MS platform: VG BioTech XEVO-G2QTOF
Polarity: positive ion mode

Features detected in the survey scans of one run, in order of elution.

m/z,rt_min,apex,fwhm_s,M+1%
97.967,12.89,7.5e2,1,-
300.894,12.89,5.7e2,2,-
167.984,12.89,4.4e2,5,-
99.014,12.89,3.7e2,1,-
287.888,12.89,4.7e2,2,-
283.912,12.89,4.0e2,2,-
200.993,12.90,4.3e2,3,-
453.785,12.90,3.8e2,1,-
90.008,12.90,7.8e2,3,-
138.995,12.90,7.7e2,1,-
275.889,12.90,7.1e2,3,-
201.008,12.90,3.6e2,3,-
126.957,12.90,3.5e2,3,-
494.816,12.90,3.5e2,1,-
127.458,12.90,3.3e2,1,-
187.961,12.90,7.3e2,1,-
172.995,12.91,4.7e2,2,-
131.932,12.91,4.4e2,2,-
125.964,12.91,3.8e2,2,-
174.955,12.91,7.5e2,1,12
304.890,12.91,4.4e2,2,-
256.894,12.91,4.3e2,1,-
170.980,12.91,3.8e2,1,-
131.929,12.91,6.9e2,1,-
153.984,12.91,6.4e2,4,-
148.473,12.91,4.4e2,1,-
227.985,12.91,4.4e2,1,-
293.856,12.91,3.8e2,2,-
494.811,12.91,3.4e2,1,-
168.484,12.91,3.4e2,1,-
272.887,12.91,4.4e2,1,-
155.994,12.91,4.2e2,3,-
90.503,12.91,8.3e2,1,-
186.984,12.92,7.8e2,1,-
255.913,12.92,4.8e2,1,-
342.810,12.92,4.2e2,1,-
214.891,12.92,4.0e2,2,-
183.966,12.92,4.2e2,3,-
153.957,12.92,4.2e2,1,-
130.006,12.92,5.0e2,0,-
159.983,12.92,4.7e2,1,-
217.861,12.92,4.5e2,1,-
145.986,12.92,3.6e2,1,-
160.952,12.92,3.6e2,2,-
169.997,12.92,3.5e2,2,-
252.921,12.92,4.0e2,3,-
245.854,12.92,3.5e2,1,-
313.814,12.93,6.6e2,2,35
124.958,12.93,5.2e2,3,-
396.736,12.93,3.9e2,1,-
458.732,12.93,3.8e2,1,39
354.839,12.93,8.0e2,1,-
353.834,12.93,7.0e2,2,-
113.020,12.93,3.8e2,1,-
315.887,12.93,3.4e2,3,-
203.972,12.93,6.6e2,1,-
429.738,12.93,4.0e2,1,-
170.980,12.93,4.2e2,1,-
200.977,12.93,3.7e2,1,-
251.912,12.93,3.4e2,1,-
230.892,12.93,5.7e2,3,-
168.001,12.93,5.6e2,1,-
138.993,12.93,4.6e2,1,-
260.885,12.93,4.0e2,1,-
243.890,12.94,7.3e2,1,-
212.881,12.94,4.8e2,1,-
139.470,12.94,4.6e2,2,-
197.934,12.94,4.4e2,2,-
280.916,12.94,6.5e2,2,-
126.957,12.94,5.3e2,1,-
217.863,12.94,4.2e2,2,-
91.505,12.94,3.9e2,3,-
287.887,12.94,3.8e2,2,-
284.914,12.94,7.0e2,1,-
358.810,12.94,5.1e2,1,-
255.915,12.94,4.8e2,1,-
88.509,12.95,5.9e2,4,-
256.919,12.95,5.1e2,1,-
90.010,12.95,6.5e2,1,-
145.985,12.95,4.1e2,1,-
153.012,12.95,7.9e2,6,-
139.985,12.95,6.7e2,1,-
301.892,12.95,5.8e2,3,-
114.966,12.95,3.8e2,1,-
166.984,12.95,3.8e2,1,-
146.974,12.96,6.9e2,4,-
276.895,12.96,5.7e2,1,-
160.964,12.96,5.0e2,1,-
197.937,12.96,3.4e2,1,-
90.504,12.96,6.7e2,1,-
178.992,12.96,4.7e2,2,-
108.965,12.96,4.0e2,1,-
172.956,12.96,5.6e2,1,-
153.961,12.96,5.6e2,2,-
152.996,12.96,4.6e2,2,-
127.967,12.96,6.8e2,1,-
201.010,12.96,3.8e2,2,-
68.994,12.96,3.7e2,1,-
167.998,12.96,3.7e2,1,-
170.977,12.96,4.3e2,1,-
293.852,12.96,3.6e2,1,-
187.964,12.97,5.3e2,1,-
273.895,12.97,4.7e2,1,-
158.939,12.97,4.1e2,1,-
262.858,12.97,4.6e2,2,-
155.973,12.97,3.6e2,3,-
167.986,12.97,3.5e2,1,-
125.966,12.97,3.4e2,5,-
90.008,12.97,7.9e2,1,-
138.994,12.97,6.3e2,3,-
170.981,12.97,3.7e2,2,-
180.991,12.97,7.6e2,7,-
108.962,12.97,4.5e2,3,-
270.891,12.98,6.1e2,2,-
200.990,12.98,4.8e2,4,-
145.955,12.98,4.0e2,2,-
299.893,12.98,3.8e2,4,-
127.458,12.98,5.1e2,4,-
201.008,12.98,4.3e2,3,-
227.984,12.98,4.3e2,6,-
127.970,12.98,6.3e2,3,-
88.511,12.98,4.7e2,2,-
299.912,12.98,4.7e2,2,-
262.862,13.00,5.2e2,2,-
134.477,13.00,4.4e2,2,-
168.485,13.00,4.3e2,5,-
271.893,13.00,3.8e2,3,-
408.790,13.01,7.7e2,3,-
301.885,13.01,3.3e2,1,-
126.957,13.01,6.2e2,5,-
129.952,13.01,4.8e2,2,-
152.996,13.01,3.7e2,3,-
125.963,13.01,3.7e2,4,-
148.473,13.01,7.9e2,7,-
111.970,13.01,6.6e2,7,-
172.995,13.01,5.3e2,6,-
263.862,13.01,3.7e2,3,-
208.421,13.02,7.1e2,4,-
246.864,13.02,6.0e2,2,-
281.386,13.02,7.0e2,4,-
184.962,13.02,7.8e2,11,-
299.915,13.02,4.1e2,2,-
169.476,13.02,3.4e2,1,-
129.954,13.02,4.1e2,6,-
187.957,13.02,7.6e2,1,-
246.863,13.02,5.8e2,7,-
160.966,13.02,4.7e2,6,-
223.990,13.02,4.4e2,2,-
148.469,13.02,3.7e2,1,-
146.975,13.02,6.8e2,2,-
256.892,13.02,4.7e2,1,-
242.890,13.02,4.3e2,3,-
148.973,13.02,3.9e2,6,-
260.872,13.03,7.0e2,1,-
99.513,13.03,3.4e2,1,-
91.506,13.03,4.0e2,2,-
228.934,13.03,3.8e2,4,-
146.972,13.03,4.8e2,2,-
134.477,13.03,4.5e2,1,-
172.958,13.03,4.0e2,5,-
99.015,13.03,3.4e2,1,-
259.891,13.03,6.9e2,1,-
169.998,13.03,3.7e2,3,-
178.991,13.04,4.4e2,2,-
201.011,13.04,3.5e2,4,-
263.867,13.04,5.1e2,3,-
124.957,13.04,5.0e2,0,-
138.995,13.04,4.4e2,4,-
270.888,13.04,4.1e2,1,-
304.891,13.04,8.3e2,7,-
262.860,13.04,6.1e2,1,-
186.983,13.05,5.1e2,1,-
266.885,13.05,4.9e2,1,-
293.854,13.05,3.6e2,1,-
155.994,13.05,3.5e2,1,-
201.007,13.05,4.6e2,1,-
256.893,13.05,4.2e2,2,-
236.940,13.05,4.7e2,1,-
276.896,13.05,7.4e2,1,-
208.421,13.05,6.5e2,1,-
115.966,13.05,4.1e2,2,-
187.959,13.05,7.4e2,6,-
301.890,13.05,5.6e2,3,-
299.914,13.06,4.1e2,1,-
172.996,13.06,3.6e2,1,-
160.963,13.06,4.6e2,3,-
112.520,13.06,4.0e2,2,-
114.966,13.06,4.6e2,1,-
276.898,13.07,7.8e2,2,-
90.505,13.07,5.1e2,1,-
208.420,13.07,4.4e2,2,-
160.967,13.07,4.1e2,2,-
99.014,13.07,3.4e2,3,-
137.962,13.07,4.2e2,1,-
263.864,13.07,4.6e2,2,-
168.486,13.07,3.8e2,1,-
148.475,13.07,3.7e2,1,-
200.992,13.07,3.5e2,1,-
180.988,13.08,6.0e2,1,-
182.960,13.08,5.3e2,2,-
